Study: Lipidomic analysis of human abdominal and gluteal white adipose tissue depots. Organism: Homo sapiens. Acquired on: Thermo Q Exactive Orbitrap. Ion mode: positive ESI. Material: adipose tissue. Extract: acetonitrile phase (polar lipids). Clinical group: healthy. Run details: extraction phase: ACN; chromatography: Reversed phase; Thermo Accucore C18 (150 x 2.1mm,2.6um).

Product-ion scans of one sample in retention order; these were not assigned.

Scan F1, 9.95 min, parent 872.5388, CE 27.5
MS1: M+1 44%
(69.054, 0.040)
(86.097, 0.271)
(95.086, 0.021)
(96.965, 0.030)
(146.982, 0.447)
(313.274, 0.062)
(489.238, 0.030)
(599.505, 0.094)
(621.487, 1.000)
(745.479, 0.259)
(804.554, 0.119)

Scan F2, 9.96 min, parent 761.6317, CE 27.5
(86.097, 0.079)
(87.100, 0.021)
(184.074, 1.000)
(185.077, 0.346)
(186.078, 0.239)
(187.081, 0.029)
(578.567, 0.043)

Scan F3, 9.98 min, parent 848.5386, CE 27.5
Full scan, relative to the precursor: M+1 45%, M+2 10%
(71.074, 0.028)
(81.071, 0.026)
(86.097, 0.353)
(95.086, 0.031)
(109.102, 0.022)
(146.982, 1.000)
(207.040, 0.048)
(465.239, 0.040)
(575.505, 0.287)
(597.487, 0.885)
(721.479, 0.324)
(780.553, 0.205)

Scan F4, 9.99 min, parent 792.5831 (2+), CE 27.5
(125.000, 0.028)
(146.982, 0.043)
(184.074, 1.000)
(185.077, 0.151)
(186.078, 0.051)
(597.486, 0.027)
(621.486, 0.042)

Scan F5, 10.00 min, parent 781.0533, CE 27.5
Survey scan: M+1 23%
(57.071, 0.024)
(67.055, 0.026)
(71.074, 0.028)
(71.086, 0.027)
(81.071, 0.044)
(83.086, 0.022)
(86.097, 0.315)
(95.086, 0.049)
(109.102, 0.028)
(123.117, 0.027)
(146.982, 1.000)
(184.074, 0.023)
(207.040, 0.021)
(465.238, 0.032)
(575.505, 0.166)
(576.508, 0.048)
(597.487, 0.389)
(598.490, 0.115)
(721.479, 0.059)
(722.481, 0.027)

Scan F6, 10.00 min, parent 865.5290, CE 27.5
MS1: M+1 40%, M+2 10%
(71.074, 0.029)
(81.071, 0.029)
(86.097, 0.375)
(95.086, 0.033)
(146.982, 1.000)
(162.956, 0.050)
(207.040, 0.049)
(465.239, 0.050)
(575.505, 0.276)
(597.487, 0.856)
(624.506, 0.073)
(721.479, 0.395)
(748.496, 0.030)
(780.553, 0.265)

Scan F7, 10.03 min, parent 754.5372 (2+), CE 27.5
(125.000, 0.025)
(146.982, 0.989)
(184.074, 1.000)
(207.040, 0.044)
(439.223, 0.045)
(542.492, 0.026)
(543.495, 0.038)
(549.489, 0.381)
(571.471, 0.858)
(598.490, 0.023)
(695.463, 0.323)
(754.536, 0.183)

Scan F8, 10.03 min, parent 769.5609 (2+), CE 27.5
(125.000, 0.024)
(146.982, 0.133)
(184.074, 1.000)
(185.077, 0.064)
(575.504, 0.045)
(586.499, 0.052)
(597.486, 0.137)
(721.479, 0.060)
(780.552, 0.054)

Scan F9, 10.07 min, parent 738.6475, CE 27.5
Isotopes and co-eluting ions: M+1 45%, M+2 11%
(86.097, 0.054)
(184.074, 1.000)

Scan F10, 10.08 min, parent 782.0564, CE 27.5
(71.074, 0.024)
(81.071, 0.032)
(86.097, 0.276)
(87.100, 0.034)
(95.086, 0.036)
(146.982, 0.672)
(147.985, 0.041)
(184.074, 1.000)
(207.039, 0.029)
(576.508, 0.087)
(577.511, 0.024)
(597.486, 0.037)
(598.489, 0.199)
(599.492, 0.061)
(722.482, 0.035)

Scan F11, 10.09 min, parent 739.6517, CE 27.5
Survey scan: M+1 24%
(86.097, 0.069)
(184.074, 1.000)
(185.077, 0.126)
(556.507, 0.060)

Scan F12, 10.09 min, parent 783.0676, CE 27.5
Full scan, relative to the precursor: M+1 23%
(86.097, 0.110)
(125.000, 0.022)
(146.982, 0.124)
(184.074, 1.000)
(185.077, 0.026)
(599.493, 0.039)

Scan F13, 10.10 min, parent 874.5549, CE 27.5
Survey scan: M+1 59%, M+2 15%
(71.074, 0.034)
(81.071, 0.025)
(83.086, 0.024)
(86.097, 0.352)
(95.086, 0.035)
(109.102, 0.021)
(146.982, 0.985)
(207.040, 0.043)
(465.239, 0.043)
(601.520, 0.268)
(623.502, 1.000)
(747.494, 0.308)
(806.568, 0.208)

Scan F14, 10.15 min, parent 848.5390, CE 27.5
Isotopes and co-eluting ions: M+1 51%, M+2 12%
(71.074, 0.031)
(81.071, 0.028)
(86.097, 0.349)
(95.086, 0.031)
(109.102, 0.026)
(146.982, 1.000)
(207.040, 0.049)
(465.238, 0.045)
(575.504, 0.284)
(597.487, 0.957)
(721.479, 0.348)
(780.552, 0.243)

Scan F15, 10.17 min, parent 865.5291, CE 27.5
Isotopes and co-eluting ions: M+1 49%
(71.074, 0.026)
(81.071, 0.026)
(86.097, 0.373)
(95.086, 0.023)
(96.964, 0.047)
(146.982, 1.000)
(162.956, 0.055)
(207.040, 0.038)
(465.239, 0.046)
(575.505, 0.271)
(597.486, 0.929)
(598.490, 0.025)
(624.506, 0.041)
(721.479, 0.426)
(780.552, 0.266)

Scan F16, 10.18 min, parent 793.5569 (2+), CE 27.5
(125.000, 0.031)
(146.982, 0.235)
(184.074, 1.000)
(185.077, 0.150)
(186.078, 0.023)
(542.492, 0.218)
(575.505, 0.031)
(597.486, 0.122)
(598.491, 0.020)
(601.520, 0.041)
(623.502, 0.115)
(652.538, 0.026)
(666.484, 0.240)
(721.479, 0.050)
(725.558, 0.081)
(747.495, 0.043)
(780.552, 0.038)
(806.568, 0.029)

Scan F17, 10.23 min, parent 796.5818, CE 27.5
(86.097, 0.147)
(162.956, 0.180)
(184.074, 1.000)
(737.452, 0.023)

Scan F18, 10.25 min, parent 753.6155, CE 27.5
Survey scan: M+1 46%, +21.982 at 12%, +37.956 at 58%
(86.097, 0.054)
(184.074, 1.000)

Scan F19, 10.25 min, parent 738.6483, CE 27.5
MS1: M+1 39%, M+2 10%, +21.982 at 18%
(86.097, 0.055)
(120.967, 0.021)
(164.009, 0.031)
(184.074, 1.000)
(597.486, 0.020)

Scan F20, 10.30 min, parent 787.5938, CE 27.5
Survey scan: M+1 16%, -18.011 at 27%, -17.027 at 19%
(60.082, 0.020)
(86.097, 0.078)
(125.000, 0.023)
(184.074, 1.000)
(185.077, 0.316)
(186.078, 0.222)
(187.081, 0.027)

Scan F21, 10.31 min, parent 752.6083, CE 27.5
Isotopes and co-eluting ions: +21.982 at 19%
(86.097, 0.058)
(184.074, 1.000)

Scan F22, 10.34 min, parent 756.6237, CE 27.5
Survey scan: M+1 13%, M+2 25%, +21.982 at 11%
(86.097, 0.065)
(184.074, 1.000)
(185.077, 0.276)
(186.078, 0.190)
(187.081, 0.024)

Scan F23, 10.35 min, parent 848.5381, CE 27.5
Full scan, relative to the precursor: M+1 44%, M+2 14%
(67.055, 0.021)
(81.071, 0.045)
(83.086, 0.026)
(86.097, 0.356)
(95.086, 0.034)
(96.965, 0.025)
(109.102, 0.020)
(146.982, 1.000)
(162.956, 0.021)
(184.074, 0.027)
(207.040, 0.051)
(465.239, 0.045)
(575.505, 0.282)
(597.487, 0.847)
(721.479, 0.320)
(729.482, 0.026)
(780.552, 0.198)

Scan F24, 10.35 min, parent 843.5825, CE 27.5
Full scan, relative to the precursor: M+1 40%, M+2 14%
(71.074, 0.026)
(86.097, 0.352)
(146.982, 1.000)
(184.074, 0.031)
(207.040, 0.046)
(474.298, 0.035)
(570.548, 0.304)
(592.530, 0.774)
(716.523, 0.357)
(775.596, 0.249)

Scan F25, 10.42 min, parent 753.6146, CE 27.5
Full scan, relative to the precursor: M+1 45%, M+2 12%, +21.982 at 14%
(86.097, 0.052)
(184.074, 1.000)

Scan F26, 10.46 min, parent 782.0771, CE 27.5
(86.097, 0.156)
(146.982, 0.291)
(184.074, 1.000)
(576.508, 0.033)
(598.490, 0.079)

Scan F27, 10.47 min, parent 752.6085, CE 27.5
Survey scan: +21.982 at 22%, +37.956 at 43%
(86.097, 0.054)
(184.074, 1.000)

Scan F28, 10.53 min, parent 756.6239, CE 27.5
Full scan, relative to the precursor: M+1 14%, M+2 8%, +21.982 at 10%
(86.097, 0.063)
(184.074, 1.000)
(185.077, 0.280)
(186.078, 0.195)
(187.081, 0.023)

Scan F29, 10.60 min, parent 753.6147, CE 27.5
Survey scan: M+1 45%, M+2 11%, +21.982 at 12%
(86.097, 0.051)
(184.074, 1.000)

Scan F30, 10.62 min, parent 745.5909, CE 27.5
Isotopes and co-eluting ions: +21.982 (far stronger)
(86.097, 0.066)
(184.074, 1.000)
(185.077, 0.249)
(186.078, 0.126)
